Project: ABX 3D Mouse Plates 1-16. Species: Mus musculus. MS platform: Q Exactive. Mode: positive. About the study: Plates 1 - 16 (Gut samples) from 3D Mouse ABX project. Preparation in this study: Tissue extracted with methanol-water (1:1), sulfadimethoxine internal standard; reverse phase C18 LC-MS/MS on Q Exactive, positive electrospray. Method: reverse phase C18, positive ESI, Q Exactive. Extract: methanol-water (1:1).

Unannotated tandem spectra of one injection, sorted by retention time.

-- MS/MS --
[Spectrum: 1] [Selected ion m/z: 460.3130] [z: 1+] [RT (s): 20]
{460.316, 0.646}
{347.202, 0.097}
{313.141, 0.070}
{260.197, 0.481}
{246.181, 0.050}
{242.187, 0.083}
{215.139, 0.062}
{201.124, 0.470}
{187.144, 0.105}
{175.119, 0.095}
{173.129, 0.939}
{173.092, 0.053}
{147.113, 0.619}
{147.077, 0.110}
{130.086, 0.324}
{130.050, 0.054}
{129.102, 0.933}
{115.087, 0.057}
{112.087, 0.064}
{110.071, 0.078}
{102.055, 0.051}
{101.071, 0.142}
{86.097, 1.000}
{84.081, 0.465}
{84.044, 0.110}
{74.060, 0.105}
{72.081, 0.375}
{70.065, 0.253}

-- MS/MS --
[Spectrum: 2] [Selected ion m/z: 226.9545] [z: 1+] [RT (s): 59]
{226.955, 0.178}
{208.943, 0.055}
{203.938, 0.140}
{199.181, 0.038}
{161.975, 0.027}
{86.097, 1.000}
{70.065, 0.043}

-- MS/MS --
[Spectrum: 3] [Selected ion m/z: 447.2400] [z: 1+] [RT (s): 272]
{447.238, 0.980}
{429.230, 1.000}
{143.195, 0.102}
{140.776, 0.090}
{101.558, 0.093}
{90.100, 0.104}
{69.722, 0.084}
{63.162, 0.081}
{58.759, 0.084}
{52.609, 0.085}

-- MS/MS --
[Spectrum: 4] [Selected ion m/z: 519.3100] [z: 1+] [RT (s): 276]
{519.313, 0.944}
{448.300, 0.148}
{447.294, 1.000}
{295.290, 0.040}
{257.775, 0.048}
{126.893, 0.032}
{101.138, 0.033}
{86.097, 0.074}
{80.921, 0.034}
{60.048, 0.029}
{56.008, 0.030}

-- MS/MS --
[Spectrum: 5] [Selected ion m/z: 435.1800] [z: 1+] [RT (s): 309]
{435.178, 1.000}
{322.158, 0.067}
{285.275, 0.072}
{261.107, 0.091}
{227.994, 0.059}
{142.877, 0.064}
{134.105, 0.060}
{126.944, 0.076}
{125.936, 0.300}
{62.982, 0.271}

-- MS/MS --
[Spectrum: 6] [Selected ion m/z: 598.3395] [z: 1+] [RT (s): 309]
{208.061, 0.690}
{190.051, 0.450}
{184.108, 0.065}
{162.055, 1.000}
{86.097, 0.110}
{59.945, 0.057}
{54.969, 0.057}

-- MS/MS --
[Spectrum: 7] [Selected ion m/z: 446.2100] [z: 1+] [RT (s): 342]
{446.210, 1.000}
{429.212, 0.078}
{428.203, 0.476}
{426.184, 0.141}
{423.183, 0.132}
{411.197, 0.123}
{410.195, 0.248}
{409.184, 0.078}
{408.174, 0.310}
{406.161, 0.092}
{405.170, 0.234}
{395.168, 0.089}
{391.179, 0.154}
{383.472, 0.079}
{365.965, 0.078}
{354.129, 0.078}
{258.294, 0.066}
{172.952, 0.116}

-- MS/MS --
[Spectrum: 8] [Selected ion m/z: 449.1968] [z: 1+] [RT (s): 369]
{449.198, 1.000}
{431.189, 0.083}
{393.172, 0.083}
{375.162, 0.025}
{246.989, 0.044}
{228.979, 0.349}
{210.968, 0.314}
{192.957, 0.030}
{190.963, 0.231}
{172.953, 0.670}
{154.942, 0.259}
{154.073, 0.019}
{136.931, 0.028}

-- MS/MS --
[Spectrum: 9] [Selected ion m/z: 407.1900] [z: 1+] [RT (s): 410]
{407.190, 0.053}
{334.155, 0.119}
{333.151, 1.000}
{332.151, 0.036}
{331.135, 0.134}
{329.121, 0.081}
{283.113, 0.027}
{281.100, 0.040}
{255.067, 0.022}
{241.051, 0.039}
{128.963, 0.023}
{90.948, 0.032}

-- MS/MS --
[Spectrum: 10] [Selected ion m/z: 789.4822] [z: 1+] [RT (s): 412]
{711.519, 0.023}
{694.569, 0.023}
{530.598, 0.023}
{403.441, 0.021}
{391.216, 0.228}
{336.192, 0.024}
{335.189, 0.308}
{318.183, 0.044}
{317.179, 1.000}
{276.903, 0.021}

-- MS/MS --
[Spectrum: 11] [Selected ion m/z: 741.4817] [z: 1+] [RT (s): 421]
{413.220, 0.135}
{367.216, 0.297}
{334.205, 0.023}
{329.200, 0.148}
{312.193, 0.070}
{311.189, 1.000}
{293.179, 0.252}

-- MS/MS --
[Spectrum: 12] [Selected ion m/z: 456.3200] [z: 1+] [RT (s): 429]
{456.322, 1.000}
{383.169, 0.346}
{321.278, 0.415}
{255.039, 0.048}
{182.186, 0.039}
{166.852, 0.040}
{164.999, 0.045}
{124.997, 0.039}
{95.944, 0.035}
{90.948, 0.046}

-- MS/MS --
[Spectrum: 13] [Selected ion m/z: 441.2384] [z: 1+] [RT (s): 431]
{367.195, 1.000}
{338.209, 0.257}
{320.197, 0.261}
{319.195, 0.079}
{165.091, 0.070}
{92.995, 0.060}
{52.040, 0.046}

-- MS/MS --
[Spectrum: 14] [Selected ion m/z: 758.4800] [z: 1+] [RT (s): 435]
{404.202, 0.344}
{374.188, 0.031}
{348.174, 0.026}
{332.176, 0.130}
{331.172, 1.000}
{330.165, 0.126}
{328.149, 0.030}
{252.082, 0.030}
{204.009, 0.023}

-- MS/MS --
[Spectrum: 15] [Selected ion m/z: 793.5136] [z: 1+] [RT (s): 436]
{439.237, 0.066}
{394.236, 0.036}
{393.232, 0.317}
{338.208, 0.097}
{337.205, 1.000}
{320.195, 0.055}
{319.194, 0.710}

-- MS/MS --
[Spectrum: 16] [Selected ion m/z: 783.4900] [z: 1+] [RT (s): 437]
{522.807, 0.021}
{429.210, 0.095}
{394.237, 0.031}
{393.232, 0.422}
{338.209, 0.079}
{337.205, 1.000}
{320.199, 0.063}
{319.194, 0.822}
{191.811, 0.021}

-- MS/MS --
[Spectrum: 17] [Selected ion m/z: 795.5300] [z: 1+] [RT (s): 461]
{583.646, 0.062}
{562.632, 0.062}
{439.235, 0.083}
{395.246, 0.069}
{393.232, 0.418}
{356.301, 0.072}
{339.221, 0.538}
{337.206, 1.000}
{321.208, 0.177}
{319.195, 0.995}
{132.156, 0.059}
{98.063, 0.062}

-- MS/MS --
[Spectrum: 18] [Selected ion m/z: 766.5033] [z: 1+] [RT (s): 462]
{411.220, 0.076}
{410.211, 0.238}
{355.194, 0.306}
{354.186, 0.115}
{339.290, 0.393}
{337.181, 0.462}
{336.174, 1.000}
{335.166, 0.231}
{334.158, 0.194}
{270.092, 0.058}
{269.084, 0.026}
{266.097, 0.025}
{257.084, 0.027}
{256.075, 0.120}
{252.081, 0.091}
{251.074, 0.026}
{238.065, 0.097}
{183.982, 0.027}
{151.977, 0.030}
{133.966, 0.024}
{129.972, 0.062}
{113.977, 0.028}
{90.948, 0.072}
{83.086, 0.060}
{81.070, 0.030}
{72.937, 0.026}
{69.070, 0.025}
{55.935, 0.036}

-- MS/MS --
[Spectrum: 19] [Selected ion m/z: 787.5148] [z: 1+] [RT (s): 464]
{660.601, 0.060}
{431.223, 0.208}
{395.247, 0.328}
{340.224, 0.073}
{339.221, 1.000}
{337.205, 0.073}
{321.211, 0.464}
{184.074, 0.526}
{83.973, 0.047}
{67.038, 0.043}
{54.992, 0.041}

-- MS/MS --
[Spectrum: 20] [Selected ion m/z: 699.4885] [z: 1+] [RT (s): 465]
{458.392, 0.020}
{414.692, 0.024}
{393.441, 0.023}
{361.206, 0.114}
{353.408, 0.023}
{344.198, 0.115}
{343.195, 1.000}
{261.750, 0.022}
{190.946, 0.021}
{145.928, 0.020}
{126.123, 0.021}

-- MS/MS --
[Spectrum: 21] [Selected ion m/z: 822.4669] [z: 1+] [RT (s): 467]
{430.177, 0.101}
{327.227, 1.000}
{325.211, 0.084}
{108.866, 0.050}
{88.997, 0.293}

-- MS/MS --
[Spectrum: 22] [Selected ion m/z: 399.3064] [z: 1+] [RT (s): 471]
{399.308, 1.000}
{381.231, 0.097}
{366.006, 0.078}
{317.823, 0.078}
{309.812, 0.073}
{184.073, 0.101}
{183.915, 0.068}
{84.960, 0.165}
{74.987, 0.075}

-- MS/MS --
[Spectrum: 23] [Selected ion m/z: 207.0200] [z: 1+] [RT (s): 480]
{184.002, 0.176}
{165.991, 0.094}
{165.114, 0.037}
{156.991, 0.052}
{133.975, 0.426}
{116.972, 0.052}
{115.964, 1.000}
{113.964, 0.048}

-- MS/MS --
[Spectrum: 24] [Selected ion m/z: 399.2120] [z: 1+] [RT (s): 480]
{399.212, 1.000}
{288.342, 0.069}
{184.073, 0.101}
{159.005, 0.064}
{158.816, 0.070}
{57.070, 0.401}

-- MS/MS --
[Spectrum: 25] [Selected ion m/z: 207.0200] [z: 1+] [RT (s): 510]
{184.002, 0.156}
{165.991, 0.059}
{165.114, 0.050}
{156.991, 0.050}
{133.975, 0.421}
{116.972, 0.055}
{115.964, 1.000}
{113.964, 0.034}

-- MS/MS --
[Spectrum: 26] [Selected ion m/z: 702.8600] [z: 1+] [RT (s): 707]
{430.916, 0.026}
{362.927, 0.142}
{294.939, 0.034}
{226.952, 1.000}
{158.964, 0.582}
{90.977, 0.509}

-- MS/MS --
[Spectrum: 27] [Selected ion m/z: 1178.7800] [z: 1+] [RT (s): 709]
{867.521, 0.049}
{557.963, 0.047}
{430.915, 0.176}
{362.927, 0.199}
{226.952, 1.000}
{219.038, 0.038}
{207.863, 0.039}
{193.872, 0.036}
{158.964, 0.412}
{117.868, 0.039}
{90.977, 0.413}

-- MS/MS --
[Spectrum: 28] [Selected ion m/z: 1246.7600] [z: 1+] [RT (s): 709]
{792.226, 0.086}
{362.928, 0.120}
{339.170, 0.072}
{273.082, 0.071}
{226.952, 1.000}
{224.053, 0.076}
{158.965, 0.643}
{90.977, 0.406}
{90.949, 0.063}
